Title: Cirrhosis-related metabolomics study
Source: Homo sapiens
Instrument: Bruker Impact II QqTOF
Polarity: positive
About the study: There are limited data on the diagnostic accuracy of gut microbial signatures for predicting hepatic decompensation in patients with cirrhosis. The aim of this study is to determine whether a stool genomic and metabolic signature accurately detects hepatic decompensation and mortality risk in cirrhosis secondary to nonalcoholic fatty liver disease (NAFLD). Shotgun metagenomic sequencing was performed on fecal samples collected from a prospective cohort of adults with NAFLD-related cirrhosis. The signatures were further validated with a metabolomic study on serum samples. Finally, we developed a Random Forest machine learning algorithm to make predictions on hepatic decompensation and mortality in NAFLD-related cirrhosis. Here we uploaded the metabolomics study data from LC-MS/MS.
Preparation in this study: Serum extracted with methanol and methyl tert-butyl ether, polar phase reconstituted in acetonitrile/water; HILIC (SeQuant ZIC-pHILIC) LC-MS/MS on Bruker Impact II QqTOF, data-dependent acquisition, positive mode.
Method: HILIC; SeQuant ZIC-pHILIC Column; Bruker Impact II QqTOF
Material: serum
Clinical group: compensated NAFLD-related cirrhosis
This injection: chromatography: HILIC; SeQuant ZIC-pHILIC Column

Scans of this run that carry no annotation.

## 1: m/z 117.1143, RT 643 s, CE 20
70.0650 | 100
72.0809 | 46

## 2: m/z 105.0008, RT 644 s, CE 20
104.1074 | 100

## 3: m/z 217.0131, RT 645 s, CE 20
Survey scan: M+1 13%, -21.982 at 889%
144.9909 | 100

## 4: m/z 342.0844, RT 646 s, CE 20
84.0441 | 14
102.0548 | 16
130.0488 | 32
148.0594 | 100

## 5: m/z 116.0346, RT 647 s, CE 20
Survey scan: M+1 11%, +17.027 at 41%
70.0657 | 100

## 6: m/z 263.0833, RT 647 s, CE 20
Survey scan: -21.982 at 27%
101.0083 | 25
203.0515 | 100

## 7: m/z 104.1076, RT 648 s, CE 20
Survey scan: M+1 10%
104.1074 | 100

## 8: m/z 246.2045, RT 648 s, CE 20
81.0701 | 27
246.2059 | 100

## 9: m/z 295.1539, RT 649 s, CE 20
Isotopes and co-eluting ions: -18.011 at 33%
84.0445 | 14
86.0960 | 24
88.0384 | 15
132.1005 | 20
148.0603 | 21
230.1373 | 45
258.1332 | 40
276.1441 | 100
277.1473 | 27

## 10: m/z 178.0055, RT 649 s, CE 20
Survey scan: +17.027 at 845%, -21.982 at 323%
70.0656 | 44
118.0859 | 100

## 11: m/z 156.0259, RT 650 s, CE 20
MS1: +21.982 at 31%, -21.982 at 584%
110.0714 | 100

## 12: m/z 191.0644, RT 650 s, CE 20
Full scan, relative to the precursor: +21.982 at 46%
70.0285 | 100

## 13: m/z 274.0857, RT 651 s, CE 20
274.0871 | 100

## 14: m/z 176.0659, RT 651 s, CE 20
70.0658 | 39
118.0861 | 100

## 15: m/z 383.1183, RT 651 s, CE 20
203.0517 | 100

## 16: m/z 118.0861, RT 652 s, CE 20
72.0812 | 40
118.0859 | 100

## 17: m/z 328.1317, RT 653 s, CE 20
132.0799 | 32
292.1179 | 30
310.1275 | 100
311.1303 | 29

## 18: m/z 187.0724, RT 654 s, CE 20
127.0863 | 100

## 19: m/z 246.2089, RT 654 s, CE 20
246.2054 | 100

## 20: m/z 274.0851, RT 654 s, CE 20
274.0881 | 100

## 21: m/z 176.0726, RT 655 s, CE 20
70.0650 | 26
118.0855 | 100

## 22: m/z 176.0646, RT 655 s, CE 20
70.0648 | 33
118.0848 | 100

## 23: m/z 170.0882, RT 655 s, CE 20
81.0441 | 9
83.0603 | 14
96.0677 | 18
97.0762 | 8
109.0754 | 15
124.0865 | 100
170.0918 | 17

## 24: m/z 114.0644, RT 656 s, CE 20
70.0652 | 100

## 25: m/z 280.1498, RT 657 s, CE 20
72.0812 | 27
84.0809 | 21
118.0855 | 25
130.0855 | 19
216.1214 | 65
244.1170 | 47
262.1283 | 100
263.1336 | 16

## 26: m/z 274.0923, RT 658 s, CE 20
98.9757 | 100

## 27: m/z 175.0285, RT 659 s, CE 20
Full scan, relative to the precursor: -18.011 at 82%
70.0657 | 26
118.0862 | 100

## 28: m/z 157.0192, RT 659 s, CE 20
98.9741 | 100
110.0720 | 70
116.9853 | 59

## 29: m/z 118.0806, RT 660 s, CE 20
72.0814 | 100

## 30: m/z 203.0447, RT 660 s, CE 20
101.0083 | 92
119.0196 | 100

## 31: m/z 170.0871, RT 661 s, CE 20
83.0602 | 17
96.0681 | 23
97.0760 | 7
109.0761 | 18
124.0862 | 100
125.0881 | 6
170.0904 | 17

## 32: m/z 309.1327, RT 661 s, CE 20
97.0294 | 74
130.0491 | 100
273.1072 | 66
291.1171 | 54
292.1005 | 66

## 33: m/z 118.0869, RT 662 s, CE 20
70.0643 | 42
118.0858 | 100

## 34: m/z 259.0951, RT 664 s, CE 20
98.9753 | 100
116.9866 | 28
127.0496 | 62
136.0740 | 37

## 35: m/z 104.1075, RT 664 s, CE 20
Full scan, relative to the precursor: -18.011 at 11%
104.1072 | 100

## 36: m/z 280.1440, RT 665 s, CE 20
72.0809 | 41
84.0805 | 15
98.9756 | 24
118.0860 | 16
130.0841 | 14
161.0668 | 11
198.1114 | 14
216.1234 | 42
244.1172 | 37
262.1279 | 100
263.1305 | 12

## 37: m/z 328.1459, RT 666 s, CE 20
120.0805 | 27
292.1172 | 23
310.1295 | 100
311.1337 | 21

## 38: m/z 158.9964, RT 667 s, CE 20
98.9758 | 100

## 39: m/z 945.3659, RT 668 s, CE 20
944.3610 | 100

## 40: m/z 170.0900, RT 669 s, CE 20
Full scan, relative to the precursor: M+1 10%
83.0603 | 15
96.0680 | 31
109.0755 | 27
124.0863 | 100
125.0916 | 9
170.0900 | 19

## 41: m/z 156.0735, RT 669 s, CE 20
98.9756 | 58
110.0705 | 100

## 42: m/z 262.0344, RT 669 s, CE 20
98.9751 | 100
101.0078 | 38
136.0742 | 71

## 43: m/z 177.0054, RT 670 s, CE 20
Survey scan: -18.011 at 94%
118.0865 | 100

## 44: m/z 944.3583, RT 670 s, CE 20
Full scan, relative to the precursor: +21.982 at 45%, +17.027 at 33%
944.3629 | 100

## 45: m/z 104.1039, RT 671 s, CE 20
104.1074 | 100

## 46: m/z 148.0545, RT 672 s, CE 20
84.0444 | 100
102.0553 | 20

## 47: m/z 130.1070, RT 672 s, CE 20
86.0971 | 100

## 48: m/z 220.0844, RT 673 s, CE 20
98.9757 | 100

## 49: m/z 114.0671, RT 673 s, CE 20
70.0640 | 100

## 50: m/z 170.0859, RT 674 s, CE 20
83.0605 | 17
96.0680 | 27
97.0757 | 14
109.0764 | 17
124.0863 | 100

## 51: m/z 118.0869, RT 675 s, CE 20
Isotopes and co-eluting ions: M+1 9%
72.0800 | 37
118.0864 | 100

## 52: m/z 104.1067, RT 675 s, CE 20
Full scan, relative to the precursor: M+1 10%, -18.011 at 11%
104.1070 | 100

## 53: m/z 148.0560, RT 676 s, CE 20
84.0444 | 100
102.0541 | 28
130.0497 | 20

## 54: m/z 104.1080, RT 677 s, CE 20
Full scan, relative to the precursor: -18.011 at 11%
104.1071 | 100

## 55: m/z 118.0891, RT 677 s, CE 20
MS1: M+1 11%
118.0864 | 100

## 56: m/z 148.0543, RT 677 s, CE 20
84.0444 | 100
102.0552 | 21

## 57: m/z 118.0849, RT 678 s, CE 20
118.0859 | 100

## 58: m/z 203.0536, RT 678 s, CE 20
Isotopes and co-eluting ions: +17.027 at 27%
85.0283 | 100

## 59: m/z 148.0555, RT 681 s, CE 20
84.0448 | 100
102.0554 | 28
130.0479 | 17

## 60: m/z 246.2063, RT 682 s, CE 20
88.0762 | 25
246.2051 | 100

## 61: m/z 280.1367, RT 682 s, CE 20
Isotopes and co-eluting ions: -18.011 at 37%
216.1207 | 52
262.1273 | 100

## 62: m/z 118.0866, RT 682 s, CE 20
72.0808 | 42
118.0861 | 100

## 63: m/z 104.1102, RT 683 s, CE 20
104.1074 | 100

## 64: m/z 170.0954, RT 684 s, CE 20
83.0610 | 27
95.0606 | 12
96.0682 | 27
97.0761 | 16
109.0766 | 22
124.0864 | 100

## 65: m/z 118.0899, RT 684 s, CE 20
118.0861 | 100

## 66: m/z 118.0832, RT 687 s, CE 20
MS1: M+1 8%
118.0863 | 100

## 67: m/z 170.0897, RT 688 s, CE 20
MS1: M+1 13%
68.0495 | 17
83.0605 | 25
96.0686 | 35
97.0766 | 14
109.0760 | 25
124.0866 | 100
125.0892 | 17
170.0917 | 23

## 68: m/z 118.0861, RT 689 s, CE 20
118.0866 | 100

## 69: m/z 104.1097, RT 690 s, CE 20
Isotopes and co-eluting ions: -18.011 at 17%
104.1070 | 100

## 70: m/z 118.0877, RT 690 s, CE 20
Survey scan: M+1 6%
118.0858 | 100

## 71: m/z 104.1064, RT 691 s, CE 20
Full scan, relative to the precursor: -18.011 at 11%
104.1074 | 100

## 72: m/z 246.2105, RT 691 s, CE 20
88.0747 | 26
246.2066 | 100

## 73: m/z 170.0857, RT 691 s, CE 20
83.0607 | 20
96.0683 | 37
97.0761 | 15
109.0766 | 24
124.0863 | 100
125.0906 | 12

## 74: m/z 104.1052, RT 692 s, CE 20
104.1072 | 100
